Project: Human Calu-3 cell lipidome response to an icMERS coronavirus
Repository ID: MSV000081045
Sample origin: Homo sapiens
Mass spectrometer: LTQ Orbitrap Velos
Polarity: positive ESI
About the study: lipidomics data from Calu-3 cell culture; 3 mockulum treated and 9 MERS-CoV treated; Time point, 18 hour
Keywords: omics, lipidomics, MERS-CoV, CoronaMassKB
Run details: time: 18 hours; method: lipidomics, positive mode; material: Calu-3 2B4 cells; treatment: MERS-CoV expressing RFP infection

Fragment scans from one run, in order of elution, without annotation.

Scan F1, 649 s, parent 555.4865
243.1859	2
261.1849	3
278.2441	14
423.4912	2
503.5241	9
520.5251	23
521.5128	35
537.7767	5
538.5426	100
539.4954	5

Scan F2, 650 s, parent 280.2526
120.0265	22
120.0910	21
141.8446	21
149.1332	29
175.1432	21
194.1588	27
238.9729	20
244.2118	23
245.2281	90
262.2242	32
263.2248	100

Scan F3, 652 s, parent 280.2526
137.0980	3
149.1671	4
163.1252	4
164.1661	3
165.1334	5
178.1636	3
179.2030	3
184.1632	3
243.2404	6
244.2674	24
245.2465	41
261.2564	11
262.2691	58
263.2488	100

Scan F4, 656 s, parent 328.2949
205.1251	6
206.0529	10
207.1764	3
208.1471	10
209.0853	38
223.1784	3
224.0352	4
272.2969	3
275.2381	3
282.3178	3
292.2380	50
293.2672	6
310.2519	100
311.2238	30

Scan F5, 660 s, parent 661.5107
474.4612	19
522.4595	100
549.4999	7
587.5193	6
643.6136	60

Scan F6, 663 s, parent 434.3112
320.9102	6
322.0614	5
322.9486	5
332.2434	6
350.2535	100
371.3467	11
374.1944	9
376.3414	14
378.2326	7
389.2502	6
416.3309	26
417.3374	15
425.2571	6
425.9639	6

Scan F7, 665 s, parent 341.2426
128.0186	10
148.9493	9
182.0424	13
196.0430	9
219.0217	92
223.1196	8
269.1484	36
278.1909	19
287.1095	12
293.1945	57
294.2686	11
323.2413	65
324.2143	100
338.1973	9

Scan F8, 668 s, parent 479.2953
294.2869	8
318.2905	15
325.3374	15
367.3303	66
380.3053	11
392.3403	32
419.4104	22
421.4498	21
434.4016	7
443.4842	15
444.4226	12
460.4288	18
461.4351	100
462.4391	35

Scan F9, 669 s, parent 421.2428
235.1192	2
291.1942	23
309.1902	3
321.1429	3
337.1869	2
375.2518	9
376.2593	100

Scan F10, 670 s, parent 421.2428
235.1389	3
319.1521	100
320.2185	2
337.1701	22
375.2733	9
376.2696	42
403.3044	8
404.3897	4

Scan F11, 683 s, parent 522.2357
318.1306	5
395.3650	6
410.4518	5
423.4083	5
424.4395	5
438.5387	4
449.1570	100
451.3879	8
462.2188	6
463.2694	5
466.2689	9
503.4817	37
504.4228	50
505.2451	33

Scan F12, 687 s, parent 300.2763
140.1435	33
228.1676	1
246.1780	1
263.7331	20
283.2062	2
291.7650	2
300.2769	100

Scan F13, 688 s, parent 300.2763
140.0421	100
141.0452	8
227.1919	7
228.1618	18
244.1648	5
246.2117	6
254.2406	4
263.8474	57
265.1832	7
272.3264	2
282.2445	27
283.2408	27
291.9309	25

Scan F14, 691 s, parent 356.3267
103.0400	11
149.0599	30
150.0636	16
166.9732	12
170.8594	11
268.2758	11
269.1298	31
270.1335	100
284.2279	16
286.0104	13
299.9036	13
315.8164	12
318.2402	49
338.1813	22

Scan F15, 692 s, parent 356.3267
148.9601	7
256.2035	10
269.1790	15
270.1361	27
283.2544	9
284.2493	9
285.0930	7
295.9452	8
300.2074	13
314.2090	8
318.3034	21
321.2971	8
338.2523	100
339.3265	32

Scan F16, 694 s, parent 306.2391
213.2401	1
222.1237	9
223.1078	4
288.1959	1
288.2320	6
289.2339	1
306.2403	100

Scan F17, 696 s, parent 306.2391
123.1507	6
184.1918	6
222.0709	12
223.0642	16
231.1932	8
250.2137	15
252.1913	100
260.3257	6
270.2943	12
271.2738	13
278.3162	13
287.1925	11
288.2168	93
289.2107	57

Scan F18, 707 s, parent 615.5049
318.1769	42
319.2365	21
320.2237	100
321.1524	3
476.4716	4
502.5293	10
503.4188	5
504.3788	3
555.3643	6
557.3831	6
558.2861	4
579.5494	7
597.4067	24
598.3409	6

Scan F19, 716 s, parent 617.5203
243.1763	12
319.3494	11
320.3588	100
368.3969	9
371.3780	13
502.5218	11
516.3300	10
519.6270	9
532.8885	13
559.5312	13
581.3783	12
599.5608	52
600.5103	25
601.6566	10

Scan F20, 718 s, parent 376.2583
209.1649	12
275.2203	4
291.3260	2
292.1971	44
293.1888	100
302.1638	58
306.2069	17
318.2400	21
319.1585	13
320.1283	19
340.4021	3
357.3690	6
358.2963	84
359.3507	11

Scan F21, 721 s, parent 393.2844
149.0596	3
151.0155	4
163.0156	6
175.0153	3
239.0468	6
307.1846	4
308.1964	11
309.2004	14
337.0239	100
374.2435	3
375.2472	7

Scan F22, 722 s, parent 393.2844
294.2336	11
307.2101	3
308.1862	10
309.2145	10
337.0624	56
338.1231	2
374.2842	14
375.2883	48
376.2953	100

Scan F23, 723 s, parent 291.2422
141.1296	12
151.1491	11
169.0868	100
179.1043	8
203.1005	15
207.1932	7
215.2428	8
217.1885	7
235.1510	16
249.2199	73
259.2369	12
263.2273	8
273.2277	93
274.2522	49

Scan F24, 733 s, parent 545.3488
263.1564	13
313.2295	13
314.0873	25
447.1515	12
469.3369	19
487.3074	29
488.2092	13
489.1347	32
498.4377	15
510.5259	33
524.2410	15
526.6307	49
527.4625	100
528.3588	33

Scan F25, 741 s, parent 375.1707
263.0470	61
319.1094	100
375.1725	45

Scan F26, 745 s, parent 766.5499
280.2241	3
375.1863	13
431.2283	32
487.2936	100

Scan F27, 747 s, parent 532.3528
319.1091	6
375.1722	100
431.2344	71
487.2973	22
532.3545	3

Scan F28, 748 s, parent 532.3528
375.2610	2
431.2895	29
487.3689	100
515.4694	4

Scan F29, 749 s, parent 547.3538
289.0293	2
362.3978	8
431.3677	3
432.4709	2
465.2859	3
471.4338	8
475.7883	2
487.3506	100
488.4873	10
489.3414	6
491.2378	3
529.3829	24
530.4718	9
538.3657	3

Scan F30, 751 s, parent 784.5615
207.9369	6
245.2439	13
263.2389	19
280.3146	100
296.3382	9
298.2800	77
431.3825	8
487.2473	34
577.7131	8
599.6370	6
699.5997	6
724.5015	5
766.6502	13
767.5875	16

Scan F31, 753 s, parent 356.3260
233.1317	15
234.0702	44
238.1116	7
283.3546	12
284.2737	40
285.2227	7
296.3166	9
300.1808	9
302.2303	14
318.2865	100
320.2713	17
321.3676	8
338.2684	83
339.2882	26

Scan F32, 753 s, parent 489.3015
195.0363	3
320.1116	7
321.1166	6
375.1730	9
376.1755	62
377.1783	100
432.2379	8
433.2406	31

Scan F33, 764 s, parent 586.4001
194.9837	17
199.2183	10
219.0101	19
263.1876	10
307.1211	12
349.2946	14
392.1424	10
431.2681	18
487.3239	71
526.2686	36
528.3608	10
568.4769	28
569.3594	100
586.3981	19

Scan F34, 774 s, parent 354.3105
102.9813	34
175.0588	17
282.2446	3
296.3232	7
318.2601	100
335.3231	2
336.3422	16
337.2553	12

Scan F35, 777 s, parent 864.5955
378.1243	7
509.4529	30
531.4324	16
566.3037	7
567.4114	100
679.7335	37
763.8185	6
767.2719	7
776.9028	14
777.7952	8
805.8607	22
806.7092	78
846.6259	17
847.7266	9

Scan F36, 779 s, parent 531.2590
195.0756	4
432.4763	7
449.2755	3
473.5706	3
487.3637	14
488.4156	100
489.3983	4
496.4030	4
513.4073	21
514.4297	6

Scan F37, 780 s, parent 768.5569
280.2411	3
281.2421	4
375.1923	9
376.1708	15
377.1899	7
431.2650	20
432.2607	34
433.2458	22
487.3676	39
488.3425	100
489.3281	88

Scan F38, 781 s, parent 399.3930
98.9839	5
101.0960	11
124.9997	3
143.0105	14
199.0731	100
200.2009	25
225.0897	2
243.0987	3
299.1616	31
381.2086	2

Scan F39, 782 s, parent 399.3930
199.0607	18
200.1998	89
299.1930	100
381.3506	2

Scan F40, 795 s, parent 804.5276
95.0855	2
102.0549	5
109.1007	3
265.2525	4
267.2664	3
318.2403	37
339.2892	3
341.3046	3
509.2781	4
525.2460	4
543.2521	4
605.5500	100
619.5159	4
619.5681	3

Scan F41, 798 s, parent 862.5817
318.2269	28
376.2581	14
509.3102	13
531.2706	23
567.3756	25
663.5180	11
677.7317	60
764.6537	14
775.6603	57
776.4451	12
802.6983	10
804.0250	32
804.6707	100
831.5029	9

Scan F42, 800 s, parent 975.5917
263.0060	8
264.0746	3
319.0816	12
320.0968	10
321.1616	3
375.1776	57
376.1683	52
377.1608	20
431.2404	36
432.2424	41
433.2457	18
487.2822	59
488.3237	100
489.3365	44

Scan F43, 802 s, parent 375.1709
263.0470	46
319.1095	100
375.1725	57

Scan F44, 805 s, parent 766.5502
280.2798	3
375.2369	13
431.2951	33
487.3289	100

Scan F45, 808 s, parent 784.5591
245.2736	14
263.2511	25
279.2357	10
280.2383	100
296.2613	69
297.2850	53
298.2765	97
487.4084	36
488.4097	9
585.4158	15
724.5488	21
725.5352	9
766.5094	38
767.5828	13

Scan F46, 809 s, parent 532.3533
431.2972	9
432.3200	27
487.4222	20
488.3636	100
516.4327	2

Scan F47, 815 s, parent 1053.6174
509.4045	100
531.5314	10
544.5005	16
545.4315	7
567.5051	59
585.3343	10
854.4689	9
913.8635	5
980.1012	4
993.6394	7
994.5930	10
995.6725	47
997.5961	15
998.4010	13

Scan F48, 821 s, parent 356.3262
234.1234	13
255.1134	13
256.2205	14
283.1935	22
284.1908	79
296.3641	7
300.1242	24
302.2555	27
313.2135	15
318.2303	22
320.3665	11
337.3404	12
338.3140	100
339.3395	17

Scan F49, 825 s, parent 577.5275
265.2800	8
280.2073	13
296.2699	10
297.2804	16
298.2928	15
321.3365	8
467.2791	7
517.4441	8
519.5185	10
542.6330	10
551.2346	10
559.5710	100
560.4566	92
561.4761	8

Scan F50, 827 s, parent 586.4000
194.9838	30
200.1883	11
387.3462	9
392.3707	27
431.3351	39
487.2703	100
512.4299	9
526.3860	43
544.1611	25
550.3945	9
551.4382	10
568.3915	79
569.4337	84
571.5859	18

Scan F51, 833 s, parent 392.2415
223.1270	3
306.1810	31
307.1845	100
308.1871	41
392.2450	22

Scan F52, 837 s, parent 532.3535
319.1100	3
375.1724	100
431.2346	90
487.2975	34
532.3552	6

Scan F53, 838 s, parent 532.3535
375.2494	3
431.2107	32
487.3029	100
515.3582	11

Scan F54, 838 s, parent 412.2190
257.0899	4
313.1525	21
328.1633	3
355.1502	100
356.1581	78
369.2150	4
412.2205	78

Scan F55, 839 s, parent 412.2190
313.1949	8
355.2405	34
356.2038	100
356.8991	4
369.2817	14

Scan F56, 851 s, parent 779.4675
403.3118	45
580.7081	51
594.8150	100
659.6261	34
679.5305	40
681.8016	36
694.4505	75
718.0669	36
721.3860	67
722.7672	34
743.5883	30
761.5405	91
762.7469	67
779.4608	66

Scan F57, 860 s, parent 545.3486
266.1258	43
282.0637	17
318.3307	14
320.1835	16
471.4312	18
483.3146	14
484.3484	26
485.3272	22
487.4713	26
489.2996	19
510.3246	19
526.6351	22
527.5043	100
528.4773	58

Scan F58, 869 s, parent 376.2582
209.1104	6
263.1056	2
264.0939	3
292.3469	2
293.1926	32
302.2499	19
318.2973	4
319.1310	55
320.1442	100
321.1587	3
357.3317	3
358.2856	44
359.2998	5

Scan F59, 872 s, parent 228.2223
109.0790	3
110.0732	3
114.0525	3
115.0815	3
128.0932	3
129.0952	4
136.1196	4
157.1509	4
171.1288	4
191.2269	7
192.1501	46
193.1328	39
210.1287	100
211.1418	80

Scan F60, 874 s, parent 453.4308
192.1642	2
209.1462	3
210.1165	4
226.1984	53
227.1956	100
228.1719	57
393.3708	3
435.3564	12
436.4169	4

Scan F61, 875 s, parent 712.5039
319.1094	14
375.1721	100
431.2343	24
487.2969	2

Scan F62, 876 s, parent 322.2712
321.0737	1
321.0920	1
321.1608	1
321.1953	1
321.2293	24
321.2618	100
321.2956	1
321.3345	1
322.1910	1
322.2704	83
322.3461	1
322.3649	1
322.3997	1

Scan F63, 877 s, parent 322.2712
149.1470	4
151.1583	5
193.1259	5
198.0094	10
207.1045	10
224.2046	8
243.1455	4
259.2920	6
262.2247	5
263.2858	7
287.2629	12
303.2630	17
304.2176	63
305.2615	100

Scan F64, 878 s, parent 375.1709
263.0468	26
319.1093	100
375.1721	97

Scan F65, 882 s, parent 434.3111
223.1617	7
321.0166	17
322.9576	10
335.3499	7
373.3112	8
374.2813	18
376.2959	66
377.2923	15
378.2184	30
398.4065	9
399.3778	8
416.4779	100
417.3535	74
425.9663	7

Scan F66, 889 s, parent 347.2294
174.1326	6
188.0262	7
202.1517	6
206.0701	84
220.1013	88
221.1009	23
234.1386	100
235.1274	6
248.1457	44
262.1867	12
273.1751	10
287.1553	7
300.2235	18
329.2849	24

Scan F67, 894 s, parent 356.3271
227.1432	29
318.3329	2
320.2789	100
338.3329	11
339.3142	13

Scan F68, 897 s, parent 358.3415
222.1273	3
245.1901	15
302.1866	12
320.2561	100
322.2615	6
358.3399	2

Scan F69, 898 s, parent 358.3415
222.1067	4
302.2709	11
316.1558	2
320.2453	100
321.1505	2
322.2847	8
340.2904	7
341.2793	6

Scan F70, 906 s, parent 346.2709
217.1180	10
220.1439	20
221.2061	29
272.2820	12
273.1940	15
288.2183	18
290.2857	15
300.1866	45
310.3138	12
311.3443	11
317.2357	11
318.3940	19
328.2825	100
329.2986	44

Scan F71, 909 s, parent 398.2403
128.1129	34
177.1971	30
189.1887	12
203.1387	14
299.3290	20
309.3087	10
324.3497	12
337.3999	12
338.3864	15
342.2502	54
351.7261	10
379.4496	21
380.3189	100
381.2443	39

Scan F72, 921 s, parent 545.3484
183.9604	100
185.0656	18
230.9911	5
266.1593	18
318.3843	21
351.2971	5
446.3360	7
485.3776	7
487.4321	5
488.2685	5
509.4930	7
526.4412	47
527.4446	81
528.5175	9

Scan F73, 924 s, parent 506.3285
128.9538	8
206.9761	6
210.1098	14
220.7962	3
318.2486	3
366.9844	3
375.1717	7
376.1753	42
377.1777	73
388.7972	3
432.2376	29
433.2409	100
478.7787	3
489.3036	75

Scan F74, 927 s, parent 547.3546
487.2820	34
488.3528	3
489.4720	3
505.3871	4
528.5889	4
529.4169	30
530.4125	100

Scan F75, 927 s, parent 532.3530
319.1095	14
375.1724	100
431.2345	25
487.2961	3
532.3536	37

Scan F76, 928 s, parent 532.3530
375.1805	2
431.2653	29
487.3083	100

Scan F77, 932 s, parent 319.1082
263.0469	100
319.1095	62

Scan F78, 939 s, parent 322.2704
136.9578	15
149.1356	8
163.1220	9
177.1445	9
193.1963	9
198.1049	13
235.2965	16
261.2802	12
262.2495	9
265.1598	10
287.2528	19
303.3266	74
304.3037	100
305.2976	99

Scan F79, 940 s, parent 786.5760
184.0731	10
247.2420	9
265.2523	14
282.2789	100
319.1093	6
375.1719	89
431.2340	41
487.2964	8

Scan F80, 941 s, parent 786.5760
247.2210	5
265.1980	5
282.2574	100
298.2300	3
299.2472	4
300.2339	37
431.3749	3
487.3019	14
768.5978	7

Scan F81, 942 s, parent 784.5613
245.1446	4
263.1591	6
280.2081	5
281.1702	6
298.2259	100
299.1713	3
431.1772	3
487.2685	19
699.3270	2
728.5281	34
765.3076	2
766.5351	37

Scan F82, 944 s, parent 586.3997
287.2817	3
415.3874	6
431.3502	9
487.2678	37
488.2247	3
525.4579	6
526.3569	15
550.5981	6
551.5156	4
567.5178	6
568.4711	23
569.4625	100
571.4405	3
577.1215	4

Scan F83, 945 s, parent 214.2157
71.0422	6
88.0063	100
98.9940	6
100.1092	14
102.0545	44
116.0125	23
121.0142	8
135.1639	4
144.0989	12
161.1154	10
169.9477	4
179.1081	15
196.2263	20
197.1551	21

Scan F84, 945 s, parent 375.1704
263.0468	46
319.1093	100
375.1723	57

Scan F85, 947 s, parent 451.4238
109.1012	4
121.1014	2
149.0594	3
154.1235	4
165.0311	100
173.1653	4
175.0152	12
183.0430	2
231.0779	5
241.0627	7
297.1252	11
339.0388	39
353.1889	5
395.1013	92

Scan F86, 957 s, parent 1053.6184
509.3593	91
531.4487	5
545.5485	2
567.4188	69
569.8262	2
583.4142	4
584.3729	5
689.9716	3
941.0145	3
994.8551	23
995.6595	100
997.5723	18
998.5251	3
1036.7039	11

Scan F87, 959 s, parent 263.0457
95.0664	4
109.0845	12
121.0890	10
123.1127	10
133.1053	4
135.1031	6
149.1892	13
163.1238	15
165.1116	8
175.1834	8
177.1894	6
179.1605	5
189.2126	5
245.2442	100

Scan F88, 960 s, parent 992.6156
335.2628	33
416.4401	39
484.4531	79
505.4029	39
506.3779	34
507.4003	43
606.7474	100
738.6859	43
826.6850	33
844.6806	54
892.0065	39
937.7047	45
956.6311	34
974.8083	66

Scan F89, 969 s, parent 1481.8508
722.2683	39
877.6110	40
1249.7017	24
1278.3223	6
1298.9106	38
1354.1715	33
1397.1357	26
1421.6241	100
1423.7233	9
1424.7908	40
1438.3625	66
1463.5697	62

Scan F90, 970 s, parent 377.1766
227.1806	43
263.1265	3
264.0405	3
275.3027	4
292.2874	5
293.2162	16
294.2073	3
302.3211	7
303.2925	2
319.1415	23
320.1511	100
321.1385	52
358.2825	11
359.3878	12

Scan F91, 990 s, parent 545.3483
104.1069	37
105.1098	5
124.9994	9
157.8877	3
184.0732	100
184.0983	3
185.0769	21
206.1155	4
220.1300	6
318.2418	3
319.1103	3
370.6661	3
501.6613	3
513.3728	3
